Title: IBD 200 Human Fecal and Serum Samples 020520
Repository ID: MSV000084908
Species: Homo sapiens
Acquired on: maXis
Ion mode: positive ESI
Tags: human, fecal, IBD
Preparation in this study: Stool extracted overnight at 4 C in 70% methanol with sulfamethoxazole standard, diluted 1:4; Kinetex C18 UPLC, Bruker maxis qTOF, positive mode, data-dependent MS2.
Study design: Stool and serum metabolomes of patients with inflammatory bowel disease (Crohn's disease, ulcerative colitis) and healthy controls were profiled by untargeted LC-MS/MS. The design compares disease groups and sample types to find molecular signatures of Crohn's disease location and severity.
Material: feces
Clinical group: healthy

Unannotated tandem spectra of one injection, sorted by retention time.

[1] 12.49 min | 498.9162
- 497.236[8]
- 362.932[4]
- 237.114[5]
- 227.955[6]
- 226.951[100]
- 158.963[41]
- 123.040[5]
- 90.976[22]

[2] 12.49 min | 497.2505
- 495.264[9]
- 365.160[6]
- 337.200[6]
- 336.805[6]
- 335.186[5]
- 318.795[10]
- 295.109[5]
- 294.936[5]
- 293.171[6]
- 267.120[5]
- 265.103[4]
- 253.143[8]
- 253.102[10]
- 251.124[7]
- 237.107[5]
- 235.132[5]
- 235.093[4]
- 226.952[52]
- 225.073[5]
- 209.079[8]
- 197.077[6]
- 181.085[11]
- 179.066[8]
- 163.069[4]
- 159.966[6]
- 158.963[100]
- 149.055[6]
- 137.053[7]
- 123.081[5]
- 123.040[24]
- 121.062[6]
- 90.977[93]
- 83.059[5]

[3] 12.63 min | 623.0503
- 620.426[12]
- 602.020[10]
- 558.022[27]
- 541.000[13]
- 540.001[100]
- 539.824[11]
- 478.985[12]
- 477.988[37]
- 475.992[25]
- 455.987[29]
- 415.972[9]
- 413.978[12]
- 393.968[23]
- 353.949[10]
- 352.900[9]
- 351.965[12]
- 349.169[10]
- 311.149[10]
- 309.129[10]
- 295.151[11]
- 291.153[13]
- 253.101[13]
- 237.112[12]
- 226.949[97]
- 223.095[13]
- 218.917[24]
- 216.920[53]
- 200.951[27]
- 197.080[12]
- 193.083[18]
- 181.083[10]
- 179.072[13]
- 158.963[45]
- 125.989[10]
- 123.041[15]
- 90.976[21]

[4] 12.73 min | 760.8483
- 758.658[5]
- 757.672[8]
- 757.606[4]
- 757.385[10]
- 697.650[5]
- 488.875[9]
- 443.185[5]
- 430.912[8]
- 422.879[7]
- 421.217[5]
- 420.887[20]
- 419.181[4]
- 377.221[4]
- 362.923[26]
- 354.891[10]
- 353.193[4]
- 353.166[4]
- 352.898[21]
- 339.141[5]
- 336.923[9]
- 294.941[14]
- 285.009[5]
- 227.953[7]
- 226.952[100]
- 223.106[4]
- 221.116[4]
- 218.921[9]
- 216.922[31]
- 200.952[9]
- 158.964[17]
- 137.058[4]
- 123.039[6]
- 90.976[10]

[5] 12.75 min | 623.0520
- 621.418[7]
- 621.289[7]
- 558.020[13]
- 541.015[15]
- 540.004[100]
- 477.994[22]
- 477.548[7]
- 475.997[12]
- 455.985[16]
- 415.962[8]
- 413.981[12]
- 403.215[7]
- 393.974[9]
- 360.195[6]
- 336.932[7]
- 333.170[7]
- 331.949[6]
- 311.149[6]
- 309.163[6]
- 295.150[10]
- 289.940[8]
- 226.951[81]
- 218.919[13]
- 216.921[43]
- 211.094[9]
- 209.073[12]
- 200.951[17]
- 197.077[10]
- 193.079[10]
- 165.090[8]
- 158.963[26]
- 143.041[6]
- 137.059[8]
- 132.986[8]
- 123.042[11]
- 90.976[20]

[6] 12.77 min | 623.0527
- 621.425[9]
- 621.379[7]
- 619.429[7]
- 558.023[20]
- 541.005[39]
- 540.007[100]
- 480.001[8]
- 478.992[10]
- 477.986[34]
- 475.992[21]
- 455.986[22]
- 421.184[8]
- 415.968[24]
- 393.968[32]
- 353.962[14]
- 351.963[17]
- 331.955[7]
- 307.152[7]
- 295.151[8]
- 293.137[11]
- 290.932[10]
- 271.117[7]
- 253.108[15]
- 251.120[8]
- 245.932[7]
- 237.111[11]
- 226.951[77]
- 218.919[13]
- 216.921[53]
- 205.048[7]
- 200.952[25]
- 186.964[12]
- 163.070[11]
- 158.963[52]
- 123.039[21]
- 90.976[38]

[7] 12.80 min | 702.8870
- 430.913[10]
- 362.927[17]
- 341.158[4]
- 294.939[8]
- 227.954[6]
- 226.951[100]
- 200.952[7]
- 197.077[5]
- 181.083[5]
- 158.965[12]
- 123.041[4]
- 90.977[7]

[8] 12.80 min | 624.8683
- 623.032[17]
- 622.027[100]
- 540.005[10]
- 226.950[12]
- 216.922[8]
- 158.964[5]

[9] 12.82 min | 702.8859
- 699.643[5]
- 430.914[13]
- 362.927[30]
- 283.114[4]
- 227.957[6]
- 226.951[100]
- 216.924[6]
- 209.078[4]
- 200.951[12]
- 162.999[4]
- 158.961[17]
- 90.977[5]

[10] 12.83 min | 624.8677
- 623.035[15]
- 622.029[100]
- 540.006[8]
- 477.988[5]
- 226.950[11]
- 216.923[5]

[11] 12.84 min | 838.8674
- 634.863[5]
- 566.888[5]
- 553.267[4]
- 498.902[16]
- 431.914[8]
- 430.913[57]
- 408.997[4]
- 394.876[4]
- 368.875[4]
- 367.183[6]
- 363.925[4]
- 362.927[55]
- 336.928[5]
- 298.966[5]
- 294.937[18]
- 237.110[4]
- 231.067[6]
- 226.951[100]
- 209.078[5]
- 200.946[5]
- 179.067[8]
- 165.056[5]
- 158.963[20]
- 153.053[5]
- 123.041[4]
- 90.977[5]

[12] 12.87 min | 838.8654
- 636.884[6]
- 634.886[11]
- 566.880[18]
- 540.899[6]
- 498.901[42]
- 495.222[8]
- 485.107[7]
- 472.903[10]
- 435.199[7]
- 434.982[6]
- 430.913[97]
- 365.094[6]
- 362.925[96]
- 352.886[6]
- 336.930[10]
- 327.150[7]
- 298.981[6]
- 294.941[15]
- 251.127[5]
- 226.951[100]
- 221.115[6]
- 216.922[6]
- 200.953[8]
- 179.103[7]
- 158.965[7]
- 123.042[9]

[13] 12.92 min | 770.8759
- 768.746[5]
- 767.734[6]
- 641.590[4]
- 498.908[7]
- 439.228[4]
- 430.916[17]
- 425.209[5]
- 389.334[4]
- 383.193[5]
- 379.176[5]
- 363.927[4]
- 362.925[38]
- 336.926[7]
- 315.150[4]
- 295.148[6]
- 294.936[11]
- 253.104[5]
- 251.127[5]
- 237.108[7]
- 226.950[100]
- 216.924[9]
- 211.095[7]
- 200.950[6]
- 197.074[5]
- 165.088[4]
- 158.963[16]
- 90.976[5]

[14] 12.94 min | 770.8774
- 768.707[4]
- 430.914[21]
- 413.194[5]
- 363.923[4]
- 362.929[38]
- 336.927[4]
- 295.143[7]
- 294.941[8]
- 253.104[4]
- 226.951[100]
- 179.069[5]
- 158.963[10]
- 137.056[5]
- 90.977[8]

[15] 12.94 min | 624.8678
- 623.030[20]
- 622.028[100]
- 558.018[4]
- 540.006[14]
- 477.987[7]
- 226.951[16]
- 216.923[8]
- 200.953[5]
- 158.964[5]

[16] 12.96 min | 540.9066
- 538.302[4]
- 353.153[4]
- 351.180[6]
- 349.203[4]
- 311.296[10]
- 295.146[10]
- 293.164[4]
- 283.261[9]
- 277.135[5]
- 256.266[10]
- 237.107[10]
- 226.950[7]
- 223.093[5]
- 205.040[7]
- 200.951[100]
- 197.108[7]
- 197.079[4]
- 195.061[5]
- 193.080[8]
- 181.081[6]
- 177.092[5]
- 163.072[8]
- 158.962[4]
- 153.052[6]
- 137.057[12]
- 124.053[5]
- 123.043[11]
- 121.061[9]
- 90.976[5]
- 83.059[7]
- 64.976[8]

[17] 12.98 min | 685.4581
- 683.631[32]
- 683.428[12]
- 683.359[19]
- 420.895[17]
- 410.855[14]
- 367.173[21]
- 352.890[20]
- 336.929[15]
- 334.167[11]
- 307.115[11]
- 295.145[17]
- 294.940[14]
- 285.136[12]
- 226.952[100]
- 222.116[11]
- 216.923[95]
- 209.114[11]
- 206.898[13]
- 200.950[30]
- 195.095[12]
- 181.078[12]
- 177.085[14]
- 158.964[15]
- 137.057[19]
- 132.986[13]
- 123.041[26]
- 90.977[11]
- 77.969[11]

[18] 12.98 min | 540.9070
- 539.271[5]
- 538.292[5]
- 336.922[6]
- 311.289[6]
- 295.152[6]
- 277.144[4]
- 265.100[4]
- 256.262[5]
- 251.125[6]
- 249.112[4]
- 237.110[7]
- 235.133[4]
- 205.044[5]
- 200.952[100]
- 197.077[6]
- 181.080[5]
- 158.964[10]
- 137.058[5]
- 132.986[6]
- 64.977[5]

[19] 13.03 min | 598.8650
- 597.297[22]
- 596.283[12]
- 595.506[6]
- 462.874[11]
- 430.912[11]
- 404.917[5]
- 396.885[6]
- 395.885[5]
- 394.886[20]
- 336.927[25]
- 326.895[22]
- 311.145[5]
- 295.151[11]
- 268.938[5]
- 253.102[12]
- 238.116[7]
- 237.103[7]
- 226.951[100]
- 218.923[5]
- 216.919[7]
- 200.953[57]
- 198.081[5]
- 197.077[5]
- 195.095[11]
- 181.082[9]
- 158.965[14]
- 123.042[18]

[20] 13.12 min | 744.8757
- 742.678[5]
- 742.469[4]
- 741.405[4]
- 686.443[6]
- 608.873[19]
- 541.896[7]
- 540.887[25]
- 473.906[7]
- 472.902[68]
- 430.917[7]
- 405.924[7]
- 404.914[65]
- 368.178[4]
- 362.928[5]
- 338.929[4]
- 337.922[4]
- 336.928[100]
- 325.147[4]
- 271.119[5]
- 226.951[45]
- 200.952[37]
- 158.963[14]
- 137.058[7]
- 83.060[37]

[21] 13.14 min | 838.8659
- 566.892[15]
- 498.902[19]
- 431.914[7]
- 430.915[81]
- 363.929[5]
- 362.928[68]
- 294.939[15]
- 226.950[100]
- 158.963[6]

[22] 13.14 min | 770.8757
- 498.893[5]
- 430.915[29]
- 362.926[40]
- 294.939[10]
- 226.951[100]
- 158.963[17]
- 90.977[6]

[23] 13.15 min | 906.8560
- 702.879[5]
- 634.878[12]
- 566.888[21]
- 556.873[4]
- 499.906[5]
- 498.903[34]
- 431.913[4]
- 430.914[100]
- 404.914[5]
- 363.929[9]
- 362.926[75]
- 336.932[6]
- 294.939[12]
- 226.951[94]
- 200.956[7]
- 158.962[13]

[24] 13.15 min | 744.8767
- 540.884[6]
- 514.886[8]
- 472.906[20]
- 404.915[50]
- 362.921[6]
- 337.936[8]
- 336.926[98]
- 268.944[5]
- 226.952[26]
- 216.923[4]
- 207.104[4]
- 201.952[6]
- 200.952[100]
- 158.964[10]
- 83.061[17]

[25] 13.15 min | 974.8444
- 770.857[9]
- 702.863[11]
- 634.878[23]
- 572.841[4]
- 566.888[37]
- 504.861[4]
- 498.905[56]
- 472.899[5]
- 431.921[8]
- 430.914[100]
- 362.927[50]
- 294.936[7]
- 226.952[62]
- 200.949[7]
- 158.965[16]

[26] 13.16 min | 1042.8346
- 906.832[14]
- 838.843[10]
- 838.766[6]
- 770.853[27]
- 744.868[6]
- 725.098[6]
- 708.810[5]
- 702.862[50]
- 635.879[11]
- 634.879[64]
- 568.893[6]
- 567.893[8]
- 566.891[100]
- 498.898[57]
- 431.920[10]
- 430.916[92]
- 420.894[13]
- 404.910[10]
- 383.164[10]
- 362.927[37]
- 336.927[8]
- 294.937[9]
- 243.018[6]
- 227.954[14]
- 226.949[69]
- 200.952[16]
- 158.961[23]
- 90.975[10]

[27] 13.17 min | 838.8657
- 634.880[6]
- 566.887[19]
- 498.902[19]
- 431.914[7]
- 430.914[87]
- 363.933[4]
- 362.926[76]
- 294.938[14]
- 226.952[100]
- 158.964[15]

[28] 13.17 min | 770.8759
- 498.901[5]
- 430.914[27]
- 362.926[44]
- 294.938[10]
- 226.952[100]
- 158.964[11]
- 90.977[6]

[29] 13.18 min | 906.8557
- 634.882[10]
- 566.889[30]
- 498.901[41]
- 431.915[5]
- 430.914[100]
- 404.915[6]
- 362.926[68]
- 294.937[14]
- 226.951[78]
- 158.963[9]
- 90.976[5]

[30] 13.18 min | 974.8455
- 838.857[8]
- 703.870[6]
- 702.864[19]
- 634.880[18]
- 567.888[4]
- 566.888[49]
- 499.902[6]
- 498.903[38]
- 431.914[8]
- 430.912[100]
- 362.926[61]
- 336.932[6]
- 294.939[8]
- 228.956[6]
- 226.950[51]
- 158.965[8]
- 90.976[6]

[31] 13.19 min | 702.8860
- 430.913[7]
- 362.925[18]
- 294.938[4]
- 226.951[100]
- 158.965[14]
- 90.976[6]

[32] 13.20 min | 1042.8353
- 906.831[6]
- 838.861[8]
- 771.844[6]
- 770.857[19]
- 703.860[7]
- 702.865[60]
- 634.873[51]
- 608.875[6]
- 582.875[9]
- 567.895[9]
- 566.889[94]
- 540.886[6]
- 498.901[71]
- 472.902[6]
- 430.913[100]
- 362.927[45]
- 294.938[13]
- 226.951[75]
- 200.954[10]
- 158.965[13]

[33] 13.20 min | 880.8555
- 876.774[5]
- 610.878[5]
- 608.873[29]
- 541.892[9]
- 540.889[63]
- 540.836[8]
- 473.903[9]
- 472.900[97]
- 430.909[9]
- 405.925[7]
- 404.914[51]
- 395.168[6]
- 362.927[5]
- 336.926[100]
- 293.133[5]
- 226.952[75]
- 218.923[7]
- 200.950[40]
- 158.963[17]
- 124.048[5]

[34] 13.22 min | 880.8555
- 786.835[4]
- 744.891[5]
- 718.864[4]
- 676.867[5]
- 608.878[26]
- 582.870[5]
- 540.891[41]
- 473.899[5]
- 472.901[63]
- 430.908[7]
- 405.912[6]
- 404.914[66]
- 362.928[12]
- 338.934[5]
- 336.927[100]
- 226.952[40]
- 200.953[28]
- 158.961[13]
- 90.975[6]

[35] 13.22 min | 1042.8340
- 906.812[7]
- 838.829[11]
- 776.813[7]
- 771.856[8]
- 770.851[47]
- 703.863[10]
- 702.867[54]
- 640.836[7]
- 635.871[9]
- 634.875[81]
- 566.881[52]
- 498.903[73]
- 493.225[8]
- 432.913[6]
- 431.920[9]
- 430.912[100]
- 362.926[36]
- 352.886[6]
- 294.940[8]
- 226.951[62]
- 200.951[8]
- 158.964[8]

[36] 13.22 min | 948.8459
- 812.844[8]
- 786.850[5]
- 744.850[14]
- 681.920[5]
- 676.865[24]
- 650.855[7]
- 610.874[6]
- 609.870[9]
- 608.883[64]
- 540.889[70]
- 498.898[6]
- 472.903[100]
- 430.908[11]
- 404.919[72]
- 362.924[9]
- 336.927[82]
- 310.922[6]
- 306.886[6]
- 294.936[8]
- 226.949[42]
- 200.953[10]
- 158.964[8]

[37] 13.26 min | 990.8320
- 718.859[4]
- 650.869[14]
- 608.866[4]
- 583.872[5]
- 582.880[39]
- 515.892[6]
- 514.891[32]
- 512.851[4]
- 498.903[5]
- 472.904[4]
- 446.900[32]
- 444.865[19]
- 442.870[25]
- 430.908[28]
- 404.915[5]
- 378.915[29]
- 362.928[26]
- 336.924[13]
- 310.930[8]
- 308.890[4]
- 306.891[8]
- 294.939[8]
- 226.951[100]
- 200.950[11]
- 158.964[28]
- 90.975[10]

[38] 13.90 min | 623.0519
- 558.017[37]
- 541.008[11]
- 540.006[100]
- 477.989[40]
- 475.993[20]
- 455.987[19]
- 416.956[5]
- 415.974[11]
- 413.977[14]
- 393.971[19]
- 351.959[9]
- 331.953[10]

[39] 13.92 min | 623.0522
- 558.016[28]
- 541.008[12]
- 540.007[100]
- 477.990[42]
- 475.995[20]
- 457.983[7]
- 455.990[17]
- 415.971[15]
- 413.974[11]
- 393.969[22]
- 351.961[7]
- 331.953[11]
- 289.947[5]
